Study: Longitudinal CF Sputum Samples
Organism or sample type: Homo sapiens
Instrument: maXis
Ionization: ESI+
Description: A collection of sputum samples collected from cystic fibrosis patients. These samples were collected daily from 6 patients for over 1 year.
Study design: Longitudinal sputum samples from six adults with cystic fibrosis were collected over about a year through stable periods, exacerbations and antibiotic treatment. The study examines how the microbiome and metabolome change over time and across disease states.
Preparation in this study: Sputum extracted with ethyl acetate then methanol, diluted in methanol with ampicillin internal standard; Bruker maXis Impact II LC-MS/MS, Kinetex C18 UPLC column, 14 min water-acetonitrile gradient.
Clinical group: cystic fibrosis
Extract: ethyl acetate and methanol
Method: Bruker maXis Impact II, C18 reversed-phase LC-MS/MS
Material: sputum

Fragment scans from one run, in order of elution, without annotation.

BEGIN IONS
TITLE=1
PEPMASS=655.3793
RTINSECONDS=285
120.0834 31
341.2181 31
359.1752 100
360.1772 34
428.2422 35
440.2836 40
442.2669 86
472.2553 57
543.3423 43
571.3273 91
END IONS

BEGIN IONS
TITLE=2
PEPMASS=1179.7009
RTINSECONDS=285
413.1971 8
440.2792 17
441.2608 7
442.2657 27
443.2833 7
737.4538 8
738.4377 12
739.4396 38
740.4379 16
1179.7051 100
END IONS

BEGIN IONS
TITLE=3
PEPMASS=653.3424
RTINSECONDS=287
120.0821 32
184.1079 29
229.1552 30
231.1719 39
246.0883 42
359.1721 64
360.1796 29
442.2682 100
472.2613 73
571.3261 68
END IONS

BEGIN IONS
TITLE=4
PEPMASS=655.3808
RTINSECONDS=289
212.1012 38
246.0901 56
325.1838 38
359.1725 100
442.2666 91
443.2708 26
472.2572 55
526.3100 23
571.3256 70
622.3560 23
END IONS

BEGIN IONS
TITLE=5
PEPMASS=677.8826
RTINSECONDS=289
86.0979 15
209.0833 22
358.1440 15
367.2263 15
374.2366 18
545.3394 13
674.3548 78
674.8504 100
675.3494 38
675.8516 30
END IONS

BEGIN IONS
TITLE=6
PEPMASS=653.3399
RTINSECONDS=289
212.1024 30
246.0889 38
359.1711 89
440.2874 28
442.2625 84
444.2639 26
458.2396 34
472.2575 77
571.3265 100
572.3255 20
END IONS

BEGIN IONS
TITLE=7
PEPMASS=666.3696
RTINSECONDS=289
246.0894 100
325.1852 35
341.2169 34
359.1727 93
360.1755 36
442.2619 49
472.2520 64
473.2599 35
571.3251 100
666.3642 75
END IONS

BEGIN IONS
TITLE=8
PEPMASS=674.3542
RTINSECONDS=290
120.0844 16
136.0737 14
166.0844 10
215.1403 10
358.1425 15
415.2322 23
471.2168 10
624.8238 11
672.7004 13
674.3538 100
END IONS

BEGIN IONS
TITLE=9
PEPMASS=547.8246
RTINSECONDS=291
86.0975 8
173.1299 12
199.1805 7
201.1216 13
229.1535 100
230.1568 13
343.1617 7
373.1679 7
468.2455 7
490.2343 11
END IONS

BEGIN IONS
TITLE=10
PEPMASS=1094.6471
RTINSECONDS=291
274.0933 8
439.2943 14
496.3159 13
553.2939 7
581.3221 8
599.3333 17
656.3544 10
866.4960 24
867.4819 12
1094.6482 100
END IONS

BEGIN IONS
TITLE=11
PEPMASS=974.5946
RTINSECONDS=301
477.5045 9
590.3473 12
744.4561 10
843.4988 13
845.5204 12
876.3712 11
930.7332 10
971.5485 15
972.5104 10
974.5956 100
END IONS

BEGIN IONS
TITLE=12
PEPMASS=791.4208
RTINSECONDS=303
86.0932 28
243.1707 30
581.2888 29
605.5427 26
606.5453 27
623.0040 34
737.3843 28
740.8474 25
789.7585 57
791.4207 100
END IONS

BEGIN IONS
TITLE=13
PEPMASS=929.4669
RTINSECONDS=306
204.0860 13
460.2243 13
504.2309 13
786.4250 15
829.7755 13
866.0012 13
920.4443 14
924.3976 15
927.6967 22
929.4573 100
END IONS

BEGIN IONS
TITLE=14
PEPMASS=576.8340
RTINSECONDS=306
200.1396 100
201.1412 16
228.1317 50
229.1593 12
231.0930 11
277.1356 13
341.2166 12
344.1808 20
454.2675 11
469.2897 11
END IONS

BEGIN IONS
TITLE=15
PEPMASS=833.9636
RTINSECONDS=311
117.1059 13
262.1243 20
450.2396 51
451.2286 14
563.3238 27
564.3354 15
662.4005 27
775.4661 20
776.4603 15
833.9631 100
END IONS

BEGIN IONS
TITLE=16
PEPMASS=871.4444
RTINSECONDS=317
216.0970 16
267.1395 20
381.1799 47
494.2537 15
708.4083 15
851.4370 26
851.9453 37
860.4343 17
860.9461 41
871.4361 100
END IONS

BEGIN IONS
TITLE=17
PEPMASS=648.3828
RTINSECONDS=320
120.0821 10
172.1127 8
217.1385 13
218.1381 10
229.1549 100
230.1579 8
287.1708 16
357.1768 10
598.3630 14
622.3072 8
END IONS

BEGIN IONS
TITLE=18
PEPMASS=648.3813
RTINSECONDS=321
86.0960 10
217.1395 23
229.1554 100
230.1580 22
287.1689 10
315.1674 12
357.1741 11
428.2409 12
485.2705 11
598.3558 18
END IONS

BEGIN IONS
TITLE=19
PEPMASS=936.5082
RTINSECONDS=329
175.1088 24
306.1487 58
307.1514 17
434.2426 100
547.3332 46
549.3279 14
646.4000 25
759.4796 21
760.4882 29
936.5185 30
END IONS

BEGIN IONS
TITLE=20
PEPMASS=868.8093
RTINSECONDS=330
175.0896 81
203.0901 75
345.1985 76
373.1891 100
504.2343 74
622.3755 66
704.3969 81
746.0995 83
859.6210 69
866.0775 84
END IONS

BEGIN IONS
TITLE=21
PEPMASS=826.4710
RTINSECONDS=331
262.1165 22
306.1447 21
390.1843 26
434.2423 67
547.3264 47
646.3969 21
647.3969 21
673.3972 25
779.3729 22
826.4689 100
END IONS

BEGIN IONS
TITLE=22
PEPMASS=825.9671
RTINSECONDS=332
184.0741 20
234.1249 24
306.1497 29
434.2426 75
547.3289 70
646.4014 33
759.4901 50
760.4844 20
779.3630 24
825.9716 100
END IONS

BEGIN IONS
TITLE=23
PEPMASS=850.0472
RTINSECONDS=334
219.1081 9
235.1100 9
388.2025 9
428.2205 8
524.2759 10
613.8082 9
807.9996 100
808.9953 31
846.4747 9
848.4504 9
END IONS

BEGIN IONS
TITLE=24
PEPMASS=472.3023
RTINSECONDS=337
110.0742 10
111.0818 8
159.0609 10
205.1410 9
273.1570 9
302.1801 10
304.9858 11
327.0089 8
454.3015 13
472.3081 100
END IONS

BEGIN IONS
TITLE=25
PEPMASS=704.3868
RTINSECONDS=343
120.0798 8
184.0721 100
215.1389 8
339.2903 15
340.2919 12
344.6574 8
364.2584 7
403.2247 7
563.5348 14
695.3355 7
END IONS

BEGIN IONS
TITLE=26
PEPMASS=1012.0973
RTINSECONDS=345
229.1518 13
340.1923 11
457.2627 71
458.2790 11
633.3377 11
640.3585 12
976.5403 15
989.0873 13
1009.5063 16
1012.1078 100
END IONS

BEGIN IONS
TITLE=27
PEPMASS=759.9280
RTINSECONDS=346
184.0721 100
186.0781 12
204.0851 18
273.1035 11
274.0874 33
292.1004 15
366.1330 28
520.5173 23
578.9756 12
757.5947 14
END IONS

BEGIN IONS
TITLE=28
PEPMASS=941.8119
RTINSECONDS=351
136.0761 66
253.1160 100
274.0886 34
344.2032 29
453.2281 70
566.3115 36
809.8284 27
838.8810 29
851.7945 27
887.8973 24
END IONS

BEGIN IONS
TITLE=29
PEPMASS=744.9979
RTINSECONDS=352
184.0723 100
201.1024 7
466.2711 8
482.3514 8
603.5457 12
605.5496 10
699.3615 8
741.6458 10
742.5952 7
743.1525 9
END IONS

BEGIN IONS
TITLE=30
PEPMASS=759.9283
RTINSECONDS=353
138.0605 14
168.0636 11
184.0731 100
204.0878 24
274.0882 77
292.1033 14
366.1410 36
520.5063 11
521.5280 14
577.5096 13
END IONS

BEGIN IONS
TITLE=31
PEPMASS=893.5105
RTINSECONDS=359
229.1560 100
230.1659 15
635.3469 23
640.3712 15
698.4033 13
735.4045 13
735.8998 10
849.0009 9
849.4839 9
869.5162 16
END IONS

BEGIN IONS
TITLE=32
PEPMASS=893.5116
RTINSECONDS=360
229.1547 100
230.1590 12
342.2286 12
470.2584 9
585.3267 14
628.5348 8
640.3626 14
641.3671 8
848.9672 8
868.5182 19
END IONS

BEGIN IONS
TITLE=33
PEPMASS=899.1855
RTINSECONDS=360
229.1531 100
230.1528 12
242.1597 9
585.3203 8
592.2892 8
735.3954 10
848.9809 9
849.4654 12
893.8455 8
897.4764 8
END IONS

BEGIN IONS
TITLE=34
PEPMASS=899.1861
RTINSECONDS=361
229.1539 100
263.1400 13
585.3284 13
625.5121 10
848.9896 10
850.4918 10
868.5251 12
891.8796 10
893.4928 10
896.2196 10
END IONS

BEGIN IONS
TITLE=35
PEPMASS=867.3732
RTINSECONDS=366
437.1886 11
453.1654 100
454.1706 24
455.1654 12
603.5283 2
604.5284 3
717.3287 3
END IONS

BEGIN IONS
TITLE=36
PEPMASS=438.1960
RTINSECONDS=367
117.0729 11
136.9330 9
156.9570 9
163.0689 12
164.9419 11
179.0713 12
259.0500 10
303.1182 53
379.2008 15
438.1934 100
END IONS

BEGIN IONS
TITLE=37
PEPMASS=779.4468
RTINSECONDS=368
119.0855 12
361.2753 18
387.2941 9
416.2210 9
418.3075 14
437.1910 100
438.1917 23
633.3549 9
634.3450 9
639.5634 15
END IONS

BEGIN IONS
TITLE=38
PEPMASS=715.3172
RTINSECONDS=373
184.0700 19
339.2904 13
437.2021 9
490.2768 6
575.5397 10
659.3474 7
703.7128 6
708.9833 7
713.6558 6
715.3186 100
END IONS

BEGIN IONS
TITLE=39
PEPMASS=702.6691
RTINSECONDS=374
184.0724 100
255.0944 5
337.2729 12
338.2768 4
339.2893 11
340.2955 4
364.2565 6
386.1890 7
512.2509 5
563.5348 8
END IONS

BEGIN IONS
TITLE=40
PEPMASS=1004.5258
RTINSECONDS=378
283.1286 56
295.1125 20
414.1685 100
415.1720 19
513.2401 24
701.2974 18
867.1472 14
910.4717 10
964.8316 16
1004.5322 11
END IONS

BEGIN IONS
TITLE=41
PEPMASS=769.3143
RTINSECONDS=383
184.0728 100
185.0770 6
437.1876 4
447.1384 8
487.1275 3
591.2020 4
627.5321 4
748.4147 4
766.5724 3
769.3194 4
END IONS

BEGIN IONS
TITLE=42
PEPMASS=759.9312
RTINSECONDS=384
184.0736 100
204.0882 7
264.2711 6
274.0927 16
275.0934 7
292.0993 8
337.2716 8
366.1407 17
520.5089 11
577.5207 6
END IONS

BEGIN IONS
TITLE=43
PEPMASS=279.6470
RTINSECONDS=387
104.1051 33
112.9917 33
124.9997 54
136.9305 35
162.9481 19
184.0721 100
190.9600 19
198.9669 21
240.0991 27
241.1024 20
END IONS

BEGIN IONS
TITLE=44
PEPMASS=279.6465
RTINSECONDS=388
124.9997 79
136.9297 22
161.0099 19
172.9490 22
181.0248 17
184.0714 100
190.9646 49
216.9771 38
240.0988 36
241.0974 16
END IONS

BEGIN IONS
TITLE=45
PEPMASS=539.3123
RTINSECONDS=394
104.1072 32
146.9807 4
184.0738 3
337.2754 5
483.2451 100
484.2528 7
502.3285 6
509.7738 5
520.3428 5
539.3107 17
END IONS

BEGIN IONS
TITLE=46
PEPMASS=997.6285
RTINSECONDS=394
104.1063 11
494.3444 5
520.3408 100
521.3476 36
542.3236 18
543.3240 10
544.3257 14
551.3199 5
566.3190 18
567.3265 6
END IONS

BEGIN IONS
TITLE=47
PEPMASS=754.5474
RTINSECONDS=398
184.0726 12
313.2741 20
361.2704 17
363.2890 15
382.2675 30
383.2693 9
392.2929 10
467.3555 9
495.3511 11
754.5411 100
END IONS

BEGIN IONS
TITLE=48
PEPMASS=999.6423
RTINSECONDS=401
184.0742 60
283.1251 16
295.1133 11
339.2889 22
460.2529 11
496.3358 100
497.3454 14
518.3215 23
520.3336 12
546.3522 14
END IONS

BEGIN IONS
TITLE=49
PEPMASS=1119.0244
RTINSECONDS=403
269.1136 9
339.2881 77
512.2371 16
518.3215 10
524.2960 100
525.2991 9
659.3210 13
660.3221 10
873.4057 11
1119.0211 16
END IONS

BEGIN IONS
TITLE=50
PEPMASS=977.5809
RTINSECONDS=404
313.2735 33
314.2776 6
339.2903 19
340.2915 5
436.2818 26
437.2836 7
454.2911 100
455.2941 21
456.3003 6
524.2919 5
END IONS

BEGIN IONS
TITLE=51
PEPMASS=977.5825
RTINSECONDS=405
313.2715 25
314.2754 4
339.2878 17
340.2901 3
393.2366 4
436.2798 15
437.2816 5
454.2910 100
455.2958 20
456.3002 4
END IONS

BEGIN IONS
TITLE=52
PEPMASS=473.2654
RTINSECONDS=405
101.0604 3
130.0871 3
140.0685 3
164.0088 3
195.0038 6
313.2727 23
415.2220 17
433.2308 100
434.2355 3
467.2072 5
END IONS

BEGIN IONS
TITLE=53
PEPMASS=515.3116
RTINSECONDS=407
104.1067 33
146.9831 2
313.2750 9
459.2458 100
460.2505 5
478.2578 2
478.3264 9
479.3283 3
485.7718 7
515.3122 18
END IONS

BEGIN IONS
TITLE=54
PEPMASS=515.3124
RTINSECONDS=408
86.0948 3
104.1068 30
146.9821 6
313.2679 8
415.2147 3
459.2448 100
460.2485 6
478.3287 8
479.3398 3
485.7758 2
END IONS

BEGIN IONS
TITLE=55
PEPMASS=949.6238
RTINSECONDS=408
184.0741 48
264.2614 11
274.0912 18
337.2737 11
339.2903 30
459.2469 22
496.3391 100
497.3410 37
518.3199 61
519.3212 23
END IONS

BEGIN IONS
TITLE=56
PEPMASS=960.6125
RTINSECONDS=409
302.3042 3
339.2884 100
340.2918 19
341.2989 5
462.2906 3
480.3063 31
481.3119 10
482.3195 4
496.3404 3
544.3353 5
END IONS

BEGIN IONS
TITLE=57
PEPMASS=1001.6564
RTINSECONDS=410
184.0726 48
339.2881 44
340.2935 8
480.3057 11
496.3359 2
504.3371 2
522.3528 100
523.3585 27
524.3567 4
544.3404 4
END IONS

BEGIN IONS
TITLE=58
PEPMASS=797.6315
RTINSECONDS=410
184.0725 100
185.0772 4
339.2883 5
340.2902 3
485.2631 4
496.3390 10
497.3411 7
523.3568 3
541.3365 3
544.3395 12
END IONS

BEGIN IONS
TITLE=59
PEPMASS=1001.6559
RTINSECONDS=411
136.0737 5
184.0725 48
339.2884 33
340.2891 6
480.3092 17
482.3568 4
522.3536 100
523.3547 33
524.3663 6
544.3359 11
END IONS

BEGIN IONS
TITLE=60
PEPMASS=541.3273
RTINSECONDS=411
146.9821 54
184.0730 30
240.0978 10
339.2893 47
475.2120 24
476.2229 8
485.2624 100
486.2699 8
522.3510 8
541.3252 9
END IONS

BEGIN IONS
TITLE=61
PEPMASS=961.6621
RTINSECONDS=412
184.0723 40
339.2897 45
397.2704 10
422.3003 12
440.3105 65
462.2958 20
480.3059 100
481.3089 26
522.3535 59
523.3561 13
END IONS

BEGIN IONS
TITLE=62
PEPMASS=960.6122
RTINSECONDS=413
308.2921 2
339.2878 32
340.2910 7
419.2562 3
462.2956 19
463.2974 5
480.3073 100
481.3104 27
482.3158 6
482.3576 5
END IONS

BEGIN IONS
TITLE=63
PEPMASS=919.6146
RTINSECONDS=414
339.2871 60
340.2886 10
397.2715 19
422.2955 13
440.3101 100
441.3141 29
462.2974 27
480.3077 97
481.3111 23
482.3586 13
END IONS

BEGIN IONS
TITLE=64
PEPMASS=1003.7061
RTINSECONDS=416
104.1062 7
184.0726 3
482.3586 72
483.3622 18
484.3650 3
504.3403 3
522.3530 100
523.3561 25
524.3605 5
1003.7059 34
END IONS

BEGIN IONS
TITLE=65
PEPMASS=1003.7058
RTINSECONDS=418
104.1072 5
184.0733 6
480.3434 50
481.3477 14
482.3582 27
483.3628 8
522.3536 100
523.3578 24
1001.6893 23
1003.7046 14
END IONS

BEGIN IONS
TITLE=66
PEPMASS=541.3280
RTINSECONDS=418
104.1071 30
146.9805 5
339.2862 8
475.2089 3
485.2627 100
486.2658 6
504.3389 5
511.7897 4
512.2945 2
541.3246 11
END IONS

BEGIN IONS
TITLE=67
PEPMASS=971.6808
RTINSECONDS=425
104.1072 3
365.3021 4
464.3115 26
465.3183 5
506.3204 8
508.3739 100
509.3772 19
510.3825 6
530.3547 2
END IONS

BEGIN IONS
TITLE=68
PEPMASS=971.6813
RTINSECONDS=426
104.1068 7
292.2979 6
464.3119 39
465.3113 10
506.3503 11
507.3549 4
508.3752 100
509.3790 32
510.3602 17
511.3511 4
END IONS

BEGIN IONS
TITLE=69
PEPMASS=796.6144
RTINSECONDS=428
184.0723 100
185.0797 4
528.3406 5
651.5338 3
653.5475 4
655.5697 9
793.5073 5
793.5881 4
794.6039 22
796.6182 38
END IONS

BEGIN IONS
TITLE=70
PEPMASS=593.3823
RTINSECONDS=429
200.1387 20
268.2265 68
382.2698 68
383.2707 29
432.2219 35
450.3287 22
544.3456 100
545.3486 30
575.8289 15
577.1350 17
END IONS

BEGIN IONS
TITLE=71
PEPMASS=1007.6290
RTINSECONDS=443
341.3044 27
342.3060 6
421.2711 3
464.3112 20
465.3130 6
482.3226 100
483.3243 28
484.3288 8
524.3752 3
526.3043 7
END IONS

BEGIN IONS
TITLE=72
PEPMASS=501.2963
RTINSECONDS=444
195.0032 5
341.3053 9
342.3073 6
361.2729 7
363.2806 2
443.2491 15
461.2631 100
462.2673 13
477.2339 3
495.2398 4
END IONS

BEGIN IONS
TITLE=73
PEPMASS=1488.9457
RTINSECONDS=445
482.3154 37
483.3301 19
524.3670 23
963.6409 100
964.6449 39
964.8715 12
965.6700 21
1005.6917 12
1007.6111 25
1008.6394 17
END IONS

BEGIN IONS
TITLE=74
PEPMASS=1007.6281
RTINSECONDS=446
184.0726 3
341.3021 8
464.3109 4
482.3235 19
483.3240 5
524.3693 100
525.3727 30
526.3058 3
526.3750 5
END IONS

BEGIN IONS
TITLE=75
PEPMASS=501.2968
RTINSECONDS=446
145.9952 3
177.1629 4
236.2376 3
341.3067 11
342.3239 3
361.2721 13
381.2967 3
443.2504 12
461.2626 100
462.2609 3
END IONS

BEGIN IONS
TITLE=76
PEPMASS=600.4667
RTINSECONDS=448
89.0603 16
104.1075 16
133.0882 25
184.0738 100
185.0753 16
283.1733 10
341.3026 23
415.2507 12
487.2882 13
563.3392 11
END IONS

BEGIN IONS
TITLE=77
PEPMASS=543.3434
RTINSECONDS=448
104.1078 23
146.9828 5
184.0714 4
341.3033 9
342.3076 3
443.2505 3
487.2777 100
488.2812 6
506.3534 4
543.3376 4
END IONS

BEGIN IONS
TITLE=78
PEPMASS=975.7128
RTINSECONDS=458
104.1072 7
466.3294 3
508.3738 12
509.3832 4
510.3896 100
511.3919 25
512.3973 3
END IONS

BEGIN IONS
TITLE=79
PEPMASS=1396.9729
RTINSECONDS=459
466.3273 100
467.3336 17
468.3451 8
508.3730 11
510.3919 33
511.3889 10
732.5454 5
734.5543 10
931.6423 10
932.6501 13
END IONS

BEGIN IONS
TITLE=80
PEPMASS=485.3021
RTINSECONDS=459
176.9917 12
228.9800 5
294.3125 8
295.3065 7
312.3219 6
341.3015 11
342.3083 5
364.9753 5
427.2659 5
445.2686 100
END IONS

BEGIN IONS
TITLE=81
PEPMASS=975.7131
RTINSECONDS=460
104.1087 8
264.2604 7
466.3299 25
508.3741 100
509.3770 16
510.3871 76
511.3895 20
512.4020 10
630.6081 6
631.6287 8
END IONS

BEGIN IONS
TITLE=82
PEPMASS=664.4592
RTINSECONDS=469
184.0745 8
439.2007 17
495.2664 100
496.2660 40
497.2755 9
551.3279 55
552.3304 26
607.3900 41
608.3912 10
664.4688 55
END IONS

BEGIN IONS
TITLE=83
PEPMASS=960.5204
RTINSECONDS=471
120.0805 34
237.1232 100
683.3121 32
724.5146 16
792.4286 15
889.9884 26
890.5173 25
930.1570 16
931.1679 17
956.0427 24
END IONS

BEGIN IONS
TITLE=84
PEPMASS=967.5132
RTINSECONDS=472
237.1241 100
577.2367 31
587.2128 16
704.2983 28
705.2914 29
766.5634 18
804.3668 28
930.1811 16
956.0627 18
967.5176 32
END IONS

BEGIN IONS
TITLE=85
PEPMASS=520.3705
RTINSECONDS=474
155.0114 7
184.0736 16
346.3467 100
347.3526 37
348.3471 10
364.3593 36
365.3564 13
444.3296 12
500.3499 12
518.3560 16
END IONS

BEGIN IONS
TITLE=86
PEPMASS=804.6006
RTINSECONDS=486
146.9859 10
184.0730 100
185.0763 13
361.2763 7
385.2694 6
592.3608 5
619.5339 5
623.4965 10
747.4788 13
804.6069 8
END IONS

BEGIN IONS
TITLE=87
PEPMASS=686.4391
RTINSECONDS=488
184.0744 12
187.1395 4
212.0436 3
225.0390 4
301.1479 4
357.0710 4
425.1749 3
497.2827 5
637.3469 4
686.4423 100
END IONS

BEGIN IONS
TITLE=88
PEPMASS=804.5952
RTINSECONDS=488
146.9813 13
184.0723 100
185.0770 16
361.2696 12
387.2892 11
418.3044 6
601.5152 13
623.4984 14
747.4843 12
748.5023 6
END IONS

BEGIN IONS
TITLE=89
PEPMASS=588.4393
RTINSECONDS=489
86.0966 22
104.1076 93
105.1106 12
113.0999 6
121.1039 9
125.0017 31
181.0231 10
184.0734 100
185.0767 7
588.4435 58
END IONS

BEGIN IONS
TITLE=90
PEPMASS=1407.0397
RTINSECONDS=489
184.0742 20
742.5652 4
743.5533 4
744.5894 100
745.5905 48
746.6013 21
747.6068 9
760.5864 5
784.5707 3
810.5654 3
END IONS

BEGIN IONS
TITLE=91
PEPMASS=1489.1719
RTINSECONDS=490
184.0714 55
718.5863 41
744.5900 85
758.5742 95
759.5699 50
760.5838 65
761.5845 53
762.5945 40
770.6095 38
1489.1844 100
END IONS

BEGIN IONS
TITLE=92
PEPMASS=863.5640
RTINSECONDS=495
184.0722 40
185.0750 11
205.1066 5
263.2307 5
520.4675 8
601.5198 30
602.5209 16
603.5323 100
604.5358 29
605.5511 7
END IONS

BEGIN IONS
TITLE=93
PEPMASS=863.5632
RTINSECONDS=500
95.0820 7
184.0719 51
264.2652 5
601.5160 42
602.5243 12
603.5341 100
604.5348 39
605.5405 17
745.5927 5
800.4941 6
END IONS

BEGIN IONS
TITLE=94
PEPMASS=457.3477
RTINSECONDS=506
85.0274 17
111.1194 6
115.0341 9
144.1257 10
215.1258 8
275.2774 7
328.9986 8
454.3811 13
455.3983 6
457.3457 100
END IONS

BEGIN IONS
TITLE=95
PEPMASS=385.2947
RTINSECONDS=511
102.0924 12
120.0577 67
121.0583 9
122.0579 18
123.1201 16
183.0606 19
311.2927 27
368.3521 100
369.3543 22
383.2762 17
END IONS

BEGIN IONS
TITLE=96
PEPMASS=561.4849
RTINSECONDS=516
86.0971 11
97.1023 7
104.1067 100
105.1128 9
121.1017 5
125.0001 25
181.0286 9
184.0724 89
240.0974 6
502.3311 6
END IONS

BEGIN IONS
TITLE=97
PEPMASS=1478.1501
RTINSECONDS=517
184.0732 22
718.5732 18
720.5829 19
744.5978 21
746.6036 29
748.5809 17
760.5982 45
761.5898 23
1476.1292 27
1478.1541 100
END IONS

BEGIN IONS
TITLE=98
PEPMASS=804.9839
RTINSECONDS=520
184.0729 100
185.0762 13
223.1069 20
361.2754 26
385.2700 15
747.4867 21
749.5154 15
801.6215 16
801.6541 16
802.6278 13
END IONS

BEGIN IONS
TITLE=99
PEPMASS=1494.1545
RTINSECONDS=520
184.0744 51
718.5756 35
744.5856 100
745.5864 45
760.5913 37
762.5903 34
770.6005 41
1490.1677 21
1492.1815 25
1494.1426 56
END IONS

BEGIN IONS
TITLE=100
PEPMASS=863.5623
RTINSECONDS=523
146.9817 9
184.0736 100
185.0787 6
264.2694 6
601.5160 15
602.5214 5
603.5327 67
604.5397 19
605.5513 6
679.5637 5
END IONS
